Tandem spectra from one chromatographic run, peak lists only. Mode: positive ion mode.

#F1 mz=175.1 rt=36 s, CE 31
60.1   47
70.2   6
112.2   5
114.2   3
115.4   4
116.1   46
130.1   32
140.2   2
157.1   74
158.1   100

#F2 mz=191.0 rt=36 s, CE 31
122.9   100

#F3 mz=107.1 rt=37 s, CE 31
60.2   63
61.2   11
74.7   4
79.2   5
87.1   4
88.1   18
89.2   39
107.1   100

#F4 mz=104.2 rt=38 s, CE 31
58.2   2
60.2   100
61.2   4
104.2   33

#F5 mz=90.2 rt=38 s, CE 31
62.0   2
72.0   100

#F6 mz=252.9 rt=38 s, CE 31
90.1   11
126.1   11
127.1   5
128.1   5
130.1   3
148.0   2
163.1   2
234.1   100
235.1   14

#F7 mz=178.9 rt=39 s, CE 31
62.2   7
90.1   37
100.2   21
102.2   9
117.1   4
118.2   15
121.1   6
128.0   5
131.1   4
132.2   15
133.0   10
134.1   15
136.1   8
137.1   8
142.2   4
146.1   6
150.0   49
151.3   14
158.2   4
160.2   100
161.2   31
162.2   4

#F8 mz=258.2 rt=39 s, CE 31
104.1   100

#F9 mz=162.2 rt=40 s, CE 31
60.1   94
61.2   4
85.1   7
102.2   35
103.1   100
104.2   4

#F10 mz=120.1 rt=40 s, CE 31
74.1   95
102.1   100

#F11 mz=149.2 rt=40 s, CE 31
102.1   14
130.1   100
131.1   9

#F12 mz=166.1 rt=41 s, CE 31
56.1   6
74.1   35
75.1   100
102.1   4
120.1   3
131.0   6
147.9   6
149.0   77

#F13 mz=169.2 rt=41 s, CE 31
56.2   7
74.1   41
75.2   2
77.0   14
78.1   100
102.1   4
123.2   4
134.1   6
141.2   2
150.1   2
151.1   23
152.0   70

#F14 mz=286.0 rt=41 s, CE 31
90.1   3
268.0   100

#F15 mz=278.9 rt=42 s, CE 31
134.2   2
180.1   3
181.0   2
204.9   3
260.9   100

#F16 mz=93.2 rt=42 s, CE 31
57.1   9
75.2   100

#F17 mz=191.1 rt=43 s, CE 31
57.1   2
75.1   7
93.1   100
99.0   11

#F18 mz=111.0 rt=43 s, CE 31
66.1   2
67.0   6
68.1   25
69.2   48
80.0   4
81.1   16
82.3   33
83.2   100
84.2   13
93.1   28
95.1   4
103.2   7
111.1   24

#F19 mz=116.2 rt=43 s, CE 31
70.1   100

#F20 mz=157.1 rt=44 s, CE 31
111.1   100
112.1   5
139.0   4

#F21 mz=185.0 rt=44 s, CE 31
75.2   6
93.0   100
110.1   7
138.1   2
139.1   7
156.0   7
157.2   4
166.1   3
167.1   13

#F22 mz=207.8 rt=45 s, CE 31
70.2   3
88.2   100
103.1   7
105.1   2
109.2   16
116.2   3
133.2   10
134.2   8
151.1   6
161.2   2
162.1   11
164.2   16
165.1   3
172.1   3
179.2   10
180.2   4
189.2   18
190.2   32
191.2   2
198.4   2
199.2   3

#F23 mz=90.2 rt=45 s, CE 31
62.1   78
72.2   100

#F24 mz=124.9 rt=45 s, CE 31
54.1   5
57.1   5
58.2   3
67.2   4
68.2   21
69.2   21
79.1   13
81.2   40
82.2   56
83.2   8
84.3   11
94.3   2
95.3   5
96.4   32
97.2   80
98.3   3
106.1   59
107.2   100
108.1   20
109.1   6
125.1   20

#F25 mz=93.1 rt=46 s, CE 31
57.1   7
75.2   100

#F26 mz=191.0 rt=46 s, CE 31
57.2   3
75.1   7
93.1   100
99.1   12
130.1   2
144.1   9
147.2   2
172.2   4
173.1   61
174.1   5

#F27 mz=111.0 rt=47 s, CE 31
55.2   15
57.2   4
67.2   22
68.3   22
69.2   63
82.1   26
83.2   100
84.1   3
92.1   6
93.1   80
94.2   9
101.2   13
111.0   10

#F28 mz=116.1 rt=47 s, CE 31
70.1   100

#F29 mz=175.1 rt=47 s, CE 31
70.1   4
112.1   100
115.1   2
116.2   2
129.0   75
130.2   4
157.0   26

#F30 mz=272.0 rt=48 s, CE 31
93.1   7
254.4   16
255.0   100

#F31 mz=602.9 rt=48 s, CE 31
225.0   2
261.2   2
270.8   3
278.9   5
288.6   3
325.0   94
342.3   13
343.0   13
386.8   2
422.9   11
440.9   16
485.9   30
486.7   100
504.0   11
504.7   37
566.1   2
584.9   36

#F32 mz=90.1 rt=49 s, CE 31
61.2   28
62.1   35
72.1   100

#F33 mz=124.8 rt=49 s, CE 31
54.1   2
57.2   5
63.3   3
67.1   2
68.1   26
69.2   31
70.1   4
79.2   9
80.3   7
81.2   37
82.3   18
83.1   14
95.1   5
96.2   25
97.2   77
98.1   6
106.1   49
107.0   100
108.1   6
109.3   12
125.2   24

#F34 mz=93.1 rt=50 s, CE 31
57.1   8
75.2   100

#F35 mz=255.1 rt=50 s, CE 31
123.1   100

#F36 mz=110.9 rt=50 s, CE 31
55.1   9
67.1   16
68.1   14
69.2   31
82.0   15
83.1   100
89.2   3
93.1   99
94.1   5
111.2   22

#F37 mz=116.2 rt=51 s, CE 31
70.1   100

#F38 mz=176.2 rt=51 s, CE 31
70.2   2
71.2   5
112.1   8
117.1   6
129.1   7
130.1   100
131.1   11
134.1   18
157.0   2
158.1   4
159.1   14

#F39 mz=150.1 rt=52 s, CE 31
76.4   3
89.2   8
90.1   6
94.2   6
95.2   4
100.1   3
102.2   4
103.2   20
104.0   12
107.2   11
109.3   5
112.9   4
113.9   4
121.1   31
122.2   9
123.1   51
131.1   45
132.0   80
133.1   51
134.0   4
135.1   6
150.1   100

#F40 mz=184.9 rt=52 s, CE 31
75.1   4
86.2   4
93.1   100
94.2   2
107.2   2
110.2   26
111.0   2
125.1   3
129.1   2
138.1   8
139.1   20
141.1   13
142.1   6
149.2   4
153.1   4
156.1   4
157.2   13
166.1   13
167.1   59
168.2   7

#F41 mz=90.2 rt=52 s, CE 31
60.0   3
61.5   39
62.2   39
72.1   100
73.1   4
90.2   3

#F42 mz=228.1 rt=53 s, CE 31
110.2   12
156.1   100
157.2   4
182.1   98
183.1   6
210.0   90
211.1   5

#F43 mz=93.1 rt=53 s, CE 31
57.1   7
75.2   100

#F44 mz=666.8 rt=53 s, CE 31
324.9   6
415.2   22
443.3   17
479.0   20
486.6   13
504.1   9
524.1   12
532.2   10
533.3   11
551.0   18
559.7   11
567.8   52
568.9   36
576.1   7
585.3   12
600.4   9
611.3   23
629.4   15
631.5   13
647.4   100
648.5   57
649.3   34

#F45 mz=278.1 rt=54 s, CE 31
260.1   100

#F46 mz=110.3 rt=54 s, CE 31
67.2   10
68.1   3
81.1   7
82.2   9
83.2   5
88.2   3
93.1   100

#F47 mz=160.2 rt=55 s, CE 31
55.1   2
60.1   73
83.0   7
101.1   100
102.1   3
141.0   3
142.1   3
143.1   3

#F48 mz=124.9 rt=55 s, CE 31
57.2   4
67.0   2
68.2   7
69.2   13
79.2   10
81.2   26
82.1   22
83.1   13
95.1   4
96.1   21
97.1   52
98.0   3
106.0   25
107.1   100
108.2   15
125.3   4

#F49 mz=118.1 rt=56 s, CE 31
72.2   100

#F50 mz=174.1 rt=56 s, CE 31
70.1   5
112.1   4
114.1   100
155.3   5
155.9   11

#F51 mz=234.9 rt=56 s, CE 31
72.2   2
118.1   100
189.1   2
217.0   8

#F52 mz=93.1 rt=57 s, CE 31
57.1   8
75.1   100

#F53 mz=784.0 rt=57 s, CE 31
271.0   5
289.0   6
324.9   100
342.8   2
485.6   7
486.7   92
504.1   3
504.8   6
648.3   4
648.9   14
666.1   2
666.9   8

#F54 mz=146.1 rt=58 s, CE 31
60.1   13
85.2   3
86.1   22
87.1   85
88.1   3
104.1   69
105.1   3
111.1   3
127.2   9
128.2   100
129.1   45
146.2   3

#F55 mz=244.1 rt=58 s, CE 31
112.2   100

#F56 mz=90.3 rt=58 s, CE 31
72.2   100

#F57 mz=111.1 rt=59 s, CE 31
69.4   36
82.4   47
83.1   46
84.0   100
92.7   9
94.1   77

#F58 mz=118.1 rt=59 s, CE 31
72.1   100

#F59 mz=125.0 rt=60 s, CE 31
55.1   2
57.3   2
68.1   18
69.2   15
70.0   4
79.1   12
80.1   4
81.2   24
82.1   7
83.1   24
84.2   4
94.0   2
95.2   5
96.1   14
97.2   91
98.0   5
106.1   62
107.2   100
108.1   24
110.0   6
125.1   20

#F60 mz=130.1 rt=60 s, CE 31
84.1   100
112.0   29

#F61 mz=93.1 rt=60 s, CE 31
57.1   11
75.1   100

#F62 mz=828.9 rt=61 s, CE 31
288.5   19
324.1   57
325.3   17
486.7   59
602.5   82
648.8   40
685.2   62
792.6   35
807.4   17
808.8   100
810.7   37

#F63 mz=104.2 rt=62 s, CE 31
62.1   100
86.1   78
87.1   15

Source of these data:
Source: Rattus norvegicus
MS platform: Thermo Q Exactive Orbitrap
Method: positive mode, reversed phase C18-PFP
Material: brain tissue
Run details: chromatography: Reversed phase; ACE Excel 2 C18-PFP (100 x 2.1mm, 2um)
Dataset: Cocaine administration and withdrawal
